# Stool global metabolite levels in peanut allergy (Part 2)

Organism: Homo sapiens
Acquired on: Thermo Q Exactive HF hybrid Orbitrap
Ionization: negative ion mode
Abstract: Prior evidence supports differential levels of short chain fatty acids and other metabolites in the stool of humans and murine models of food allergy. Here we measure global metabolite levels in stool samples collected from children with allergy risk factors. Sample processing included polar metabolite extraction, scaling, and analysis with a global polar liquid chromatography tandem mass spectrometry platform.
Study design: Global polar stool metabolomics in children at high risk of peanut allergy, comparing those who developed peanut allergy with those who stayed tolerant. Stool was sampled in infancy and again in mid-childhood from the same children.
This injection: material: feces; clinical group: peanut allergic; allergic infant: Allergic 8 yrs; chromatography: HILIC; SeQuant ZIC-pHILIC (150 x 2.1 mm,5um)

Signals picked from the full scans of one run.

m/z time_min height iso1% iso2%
77.9405 5.30 6.5e4 - -
168.0659 5.30 6.0e4 - -
115.0391 5.30 5.7e4 - -
86.3613 5.30 5.1e4 - -
96.2230 5.30 4.6e4 - -
93.0334 5.32 1.9e5 - -
138.0190 5.32 1.1e5 - -
247.1548 5.32 7.1e4 - -
214.1081 5.32 6.1e4 - -
169.0499 5.32 5.4e4 - -
93.0002 5.32 5.1e4 - -
139.0030 5.32 5.1e4 - -
194.0540 5.32 5.0e4 - -
270.0982 5.32 5.0e4 - -
240.0875 5.32 4.9e4 - -
86.8516 5.34 2.4e5 - -
251.0772 5.34 7.1e4 - -
224.1037 5.34 6.5e4 - -
80.9641 5.34 5.2e4 - -
229.1079 5.34 4.8e4 - -
225.0763 5.34 4.8e4 - -
166.9568 5.34 4.8e4 - -
89.0506 5.34 4.6e4 - -
281.0666 5.34 4.3e4 - -
133.9910 5.36 2.0e5 - -
172.6111 5.36 1.8e5 - -
121.0287 5.36 1.4e5 - -
119.0355 5.36 9.2e4 - -
135.0444 5.36 7.9e4 - -
123.9012 5.36 6.6e4 - -
246.1345 5.36 6.1e4 - -
116.0708 5.36 6.1e4 - -
75.0077 5.36 5.9e4 - -
323.0771 5.36 5.6e4 - -
242.0490 5.36 4.9e4 - -
107.8786 5.36 4.8e4 - -
96.2244 5.36 4.5e4 - -
105.9350 5.36 4.1e4 - -
205.0710 5.38 1.5e5 - -
296.1137 5.38 1.1e5 - -
367.2119 5.38 9.2e4 - -
255.1597 5.38 8.4e4 - -
121.9999 5.38 6.5e4 - -
87.2219 5.38 6.2e4 - -
281.1028 5.38 6.1e4 - -
180.0329 5.38 5.8e4 - -
253.1079 5.38 5.7e4 - -
254.1520 5.38 5.6e4 - -
219.1309 5.38 5.4e4 - -
143.0340 5.38 5.2e4 - -
313.0928 5.38 5.1e4 - -
160.4263 5.38 5.1e4 - -
240.0987 5.38 4.8e4 - -
126.0553 5.38 4.5e4 - -
165.0925 5.41 8.1e4 - -
367.2137 5.41 6.5e4 - -
230.1029 5.41 6.3e4 - -
167.0341 5.41 5.9e4 - -
271.1548 5.41 4.6e4 - -
161.0447 5.43 1.3e5 - -
419.1345 5.43 1.3e5 24 -
157.1229 5.43 1.3e5 - -
123.0264 5.43 1.2e5 - -
129.0913 5.43 9.5e4 - -
212.0560 5.43 9.1e4 - -
163.0606 5.43 7.8e4 - -
294.0985 5.43 7.6e4 - -
138.0190 5.43 7.4e4 - -
289.1656 5.43 7.2e4 - -
114.9354 5.43 7.1e4 - -
169.0980 5.43 6.3e4 - -
227.0670 5.43 6.1e4 - -
281.2484 5.43 5.9e4 - -
94.0287 5.43 5.7e4 - -
169.0136 5.43 5.4e4 - -
468.2138 5.43 5.3e4 - -
137.0349 5.43 4.8e4 - -
203.1284 5.43 4.7e4 - -
239.0751 5.43 4.5e4 - -
146.0816 5.43 4.3e4 - -
237.1242 5.43 4.2e4 - -
236.0923 5.43 4.1e4 - -
144.0659 5.45 2.5e5 - -
166.0537 5.45 1.8e5 - -
333.1341 5.45 1.8e5 20 -
143.1071 5.45 1.5e5 - -
175.0243 5.45 1.3e5 - -
234.6105 5.45 1.1e5 30 -
228.0332 5.45 1.0e5 - -
177.0221 5.45 1.0e5 - -
138.0554 5.45 9.7e4 - -
315.1086 5.45 9.5e4 - -
470.2290 5.45 8.6e4 - -
217.1079 5.45 7.8e4 - -
179.0342 5.45 7.6e4 - -
247.0826 5.45 6.7e4 - -
90.0265 5.45 6.0e4 - -
193.0171 5.45 5.2e4 - -
95.9791 5.45 5.0e4 - -
233.6028 5.45 4.8e4 - -
89.0078 5.45 4.4e4 - -
363.1447 5.45 4.4e4 - -
231.0871 5.47 1.5e5 - -
169.7704 5.47 8.2e4 42 -
135.0445 5.47 7.4e4 - -
224.0560 5.47 7.1e4 - -
149.0603 5.47 6.8e4 - -
123.9013 5.47 5.5e4 - -
146.4229 5.47 5.3e4 - -
198.0768 5.47 4.9e4 - -
191.0541 5.47 4.7e4 - -
145.0502 5.49 6.4e4 - -
210.0881 5.49 4.6e4 - -
99.0441 5.49 4.1e4 - -
129.0914 5.51 6.8e4 - -
124.0396 5.51 5.4e4 - -
216.0873 5.51 5.1e4 - -
88.0391 5.51 4.4e4 - -
129.0551 5.53 9.6e4 - -
96.9685 5.53 5.4e4 - -
174.0482 5.53 4.3e4 - -
119.0166 5.55 4.1e4 - -
87.0297 5.57 2.2e5 - -
197.0676 5.57 1.6e5 - -
122.0478 5.57 9.6e4 - -
227.0565 5.57 5.1e4 - -
225.0877 5.60 1.6e5 - -
184.1089 5.60 7.1e4 - -
116.0709 5.60 6.0e4 - -
166.0504 5.60 5.5e4 - -
157.0502 5.60 5.2e4 - -
232.1185 5.60 4.9e4 - -
143.0345 5.62 6.8e4 - -
190.0543 5.62 5.9e4 - -
114.9356 5.62 5.8e4 - -
168.0132 5.62 4.8e4 - -
135.0445 5.65 6.9e4 - -
87.0077 5.65 5.4e4 - -
145.0138 5.65 4.1e4 - -
129.0915 5.68 5.8e4 - -
261.1342 5.68 4.8e4 - -
147.0656 5.68 4.2e4 - -
172.0611 5.70 1.0e5 - -
274.0931 5.70 9.3e4 - -
222.0775 5.70 8.1e4 - -
227.1034 5.70 5.9e4 - -
167.0206 5.70 5.7e4 - -
173.0810 5.70 4.7e4 - -
255.0885 5.72 2.8e5 - -
110.9971 5.72 1.4e5 - -
130.0867 5.72 1.3e5 - -
136.9906 5.72 9.9e4 - -
391.1120 5.72 8.5e4 - -
273.0979 5.72 7.4e4 - -
174.0766 5.72 7.4e4 - -
114.9353 5.72 7.2e4 - -
362.0777 5.72 6.6e4 - -
169.7706 5.72 6.3e4 - -
171.1024 5.72 5.5e4 - -
114.5692 5.72 4.6e4 - -
277.1193 5.72 4.4e4 - -
115.0391 5.74 1.5e5 - -
136.9910 5.74 1.4e5 - -
96.9686 5.74 8.3e4 - -
123.9015 5.74 7.0e4 - -
201.0764 5.74 6.8e4 - -
267.6573 5.74 6.5e4 - -
213.0875 5.74 5.6e4 - -
213.0400 5.74 5.1e4 - -
111.2971 5.74 5.1e4 - -
216.0880 5.74 4.5e4 - -
339.0931 5.74 4.4e4 - -
237.0595 5.74 4.4e4 - -
107.0494 5.74 4.3e4 - -
110.7419 5.74 4.2e4 - -
168.0661 5.76 1.2e5 - -
188.0922 5.76 1.2e5 - -
157.1227 5.76 1.0e5 - -
129.0914 5.76 6.4e4 - -
264.0514 5.76 5.0e4 - -
126.9965 5.79 2.0e5 - -
121.0286 5.79 9.8e4 - -
167.0457 5.79 8.4e4 - -
101.0235 5.79 8.3e4 - -
116.0709 5.79 7.2e4 - -
204.0873 5.79 5.1e4 - -
102.0633 5.79 5.0e4 - -
164.9858 5.81 2.7e5 - -
151.0119 5.81 2.5e5 - -
112.0162 5.81 1.7e5 - -
130.0864 5.81 1.2e5 - -
228.0874 5.81 1.1e5 - -
222.0768 5.81 1.0e5 - -
301.0927 5.81 9.5e4 - -
160.4265 5.81 5.4e4 - -
285.0550 5.81 5.3e4 - -
143.0762 5.81 4.1e4 - -
231.0507 5.83 3.0e5 - -
175.0606 5.83 1.3e5 - -
153.0188 5.83 1.3e5 - -
188.0928 5.83 1.1e5 - -
213.0624 5.83 9.9e4 - -
147.0656 5.83 6.3e4 - -
157.0503 5.83 4.6e4 - -
133.0012 5.83 4.3e4 - -
171.0294 5.86 5.4e4 - -
146.4232 5.86 4.9e4 - -
103.9981 5.86 4.2e4 - -
190.0714 5.86 4.1e4 - -
115.0392 5.88 2.1e5 - -
106.0403 5.88 6.2e4 - -
93.0335 5.90 2.1e5 - -
113.0234 5.90 1.8e5 - -
121.0287 5.90 1.3e5 - -
214.0717 5.90 1.3e5 - -
201.0399 5.90 1.2e5 - -
114.0550 5.90 1.2e5 - -
196.0551 5.90 1.1e5 - -
257.0666 5.90 8.5e4 - -
176.0382 5.90 7.7e4 - -
149.0602 5.90 6.3e4 - -
147.0659 5.90 6.1e4 - -
191.0553 5.90 5.9e4 - -
135.0443 5.90 5.9e4 - -
125.0237 5.90 5.9e4 - -
173.0817 5.90 5.8e4 - -
124.0397 5.90 5.7e4 - -
206.0487 5.90 4.9e4 - -
208.0751 5.90 4.0e4 - -
226.0718 5.92 2.2e5 - -
168.0662 5.92 1.2e5 - -
182.0455 5.92 1.1e5 - -
197.0677 5.92 6.2e4 - -
114.9354 5.92 6.2e4 - -
241.1449 5.92 5.7e4 - -
536.3224 5.92 5.1e4 - -
218.1228 5.92 5.1e4 - -
160.4266 5.92 4.8e4 - -
92.0206 5.92 4.6e4 - -
187.0797 5.92 4.2e4 - -
229.1442 5.94 1.9e5 - -
130.0867 5.94 1.4e5 - -
132.0654 5.94 4.6e4 - -
110.9984 5.97 2.5e5 - -
266.0599 5.97 9.8e4 18 -
144.0659 5.97 6.9e4 - -
116.0709 5.97 6.8e4 - -
201.0764 5.97 5.9e4 - -
225.0878 5.97 5.4e4 - -
221.0484 5.97 5.1e4 - -
104.0162 5.97 5.1e4 - -
115.0392 5.99 1.2e5 - -
117.0550 5.99 1.1e5 - -
113.0598 5.99 1.0e5 - -
181.0176 5.99 8.1e4 - -
153.0190 5.99 5.7e4 - -
87.0298 5.99 4.8e4 - -
112.0395 5.99 4.7e4 - -
217.1190 6.01 2.7e5 - -
187.0607 6.01 1.7e5 - -
189.0762 6.01 1.4e5 - -
105.0007 6.01 1.3e5 - -
178.0505 6.01 1.3e5 - -
114.0553 6.01 1.2e5 - -
234.0981 6.01 1.1e5 - -
129.0550 6.01 7.8e4 - -
181.0170 6.01 7.6e4 - -
188.0349 6.01 6.2e4 - -
142.0502 6.01 5.4e4 - -
88.0476 6.01 5.2e4 - -
85.0284 6.01 4.4e4 - -
176.0383 6.03 1.1e5 - -
135.0445 6.03 6.5e4 - -
132.0118 6.03 4.4e4 - -
134.0464 6.05 7.9e4 - -
189.0396 6.05 7.7e4 - -
132.0661 6.05 5.1e4 - -
211.0470 6.05 5.1e4 - -
131.0340 6.05 4.9e4 - -
105.0550 6.05 4.2e4 - -
293.1242 6.05 4.0e4 - -
73.0397 6.08 2.0e5 - -
152.0347 6.08 1.7e5 - -
200.0924 6.08 6.6e4 - -
156.0663 6.08 5.6e4 - -
179.0379 6.10 2.6e5 - -
177.0221 6.10 1.6e5 - -
130.0866 6.10 1.3e5 - -
178.0507 6.10 1.0e5 - -
143.1072 6.10 1.0e5 - -
160.0609 6.10 1.0e5 - -
201.0876 6.10 8.1e4 - -
298.1408 6.10 7.4e4 - -
115.0392 6.10 6.0e4 - -
104.0168 6.10 5.8e4 - -
188.0349 6.10 4.8e4 - -
106.0399 6.10 4.7e4 - -
160.4268 6.10 4.6e4 - -
213.0769 6.10 4.6e4 - -
263.1328 6.10 4.5e4 - -
124.0398 6.10 4.5e4 - -
100.9846 6.12 3.1e5 - -
151.9839 6.12 1.4e5 - -
219.0505 6.12 1.1e5 - -
113.0236 6.12 7.9e4 - -
157.0136 6.12 6.4e4 - -
88.0395 6.12 5.2e4 - -
187.0804 6.12 4.8e4 - -
73.0168 6.14 2.9e5 - -
198.0766 6.14 1.2e5 - -
235.0826 6.14 6.7e4 - -
185.1128 6.14 6.4e4 - -
165.0551 6.14 6.3e4 - -
114.9354 6.14 6.1e4 - -
206.9961 6.14 4.6e4 - -
243.0510 6.17 7.6e4 - -
212.0754 6.17 6.0e4 - -
132.0118 6.17 5.1e4 - -
422.1758 6.17 5.1e4 - -
233.0663 6.19 2.6e5 - -
136.0808 6.19 7.5e4 - -
204.0332 6.19 4.9e4 - -
315.0658 6.19 4.1e4 - -
175.0242 6.21 2.6e5 6 -
110.9747 6.21 2.3e5 - -
175.0603 6.21 1.6e5 - -
207.0493 6.21 1.5e5 - -
160.0068 6.21 1.4e5 - -
116.0708 6.21 9.1e4 - -
73.0160 6.21 5.8e4 - -
124.0065 6.21 5.2e4 - -
145.0495 6.21 4.9e4 - -
155.0012 6.21 4.8e4 - -
326.1245 6.21 4.8e4 - -
327.1087 6.21 4.2e4 - -
143.1070 6.24 1.1e5 - -
172.0609 6.24 6.8e4 - -
241.1442 6.24 6.3e4 - -
222.0693 6.24 4.4e4 - -
129.0178 6.26 1.0e5 - -
329.1605 6.26 9.8e4 - -
203.0756 6.26 8.3e4 - -
267.0735 6.26 4.8e4 - -
128.0343 6.26 4.7e4 - -
349.0778 6.26 4.0e4 - -
125.0349 6.29 2.8e5 - -
227.1285 6.29 2.2e5 - -
113.0599 6.29 1.2e5 - -
254.0667 6.29 1.2e5 - -
139.0064 6.29 9.6e4 - -
373.1768 6.29 8.1e4 - -
129.0549 6.29 7.0e4 - -
218.0442 6.29 6.2e4 - -
288.1569 6.29 5.2e4 - -
195.0328 6.29 4.7e4 - -
144.9748 6.31 2.2e5 - -
177.0399 6.31 2.1e5 - -
124.0064 6.31 1.3e5 - -
188.0926 6.31 1.0e5 - -
289.0928 6.31 9.6e4 - -
134.0461 6.31 9.0e4 - -
331.1032 6.31 8.8e4 - -
189.0766 6.31 8.1e4 - -
128.0346 6.31 6.7e4 - -
218.0461 6.31 6.0e4 - -
127.0393 6.31 5.8e4 - -
164.0760 6.31 5.4e4 - -
144.0292 6.31 5.3e4 - -
243.0806 6.31 5.2e4 - -
166.9567 6.31 5.1e4 - -
151.0393 6.31 5.0e4 - -
372.2139 6.31 4.9e4 - -
157.1229 6.33 1.4e5 - -
110.9567 6.33 1.2e5 - -
230.5900 6.33 1.1e5 - -
158.0895 6.33 7.4e4 - -
129.0907 6.33 5.8e4 - -
174.9851 6.33 4.6e4 - -
221.0925 6.33 4.4e4 - -
129.0185 6.35 3.0e5 - -
159.0292 6.35 2.4e5 - -
183.0657 6.35 1.6e5 - -
281.0988 6.35 1.6e5 - -
174.0550 6.35 1.5e5 - -
110.9572 6.35 1.2e5 - -
124.0066 6.35 1.0e5 - -
116.0709 6.35 8.8e4 - -
186.0766 6.35 8.8e4 - -
144.0298 6.35 8.3e4 - -
131.0342 6.35 8.2e4 - -
352.1623 6.35 7.8e4 - -
90.9702 6.35 7.6e4 - -
145.0499 6.35 6.1e4 - -
139.0056 6.35 6.0e4 - -
299.6385 6.35 5.9e4 - -
255.0984 6.35 5.8e4 - -
96.9689 6.35 5.3e4 - -
114.0553 6.35 5.2e4 - -
242.1031 6.35 4.4e4 - -
202.1079 6.38 2.5e5 - -
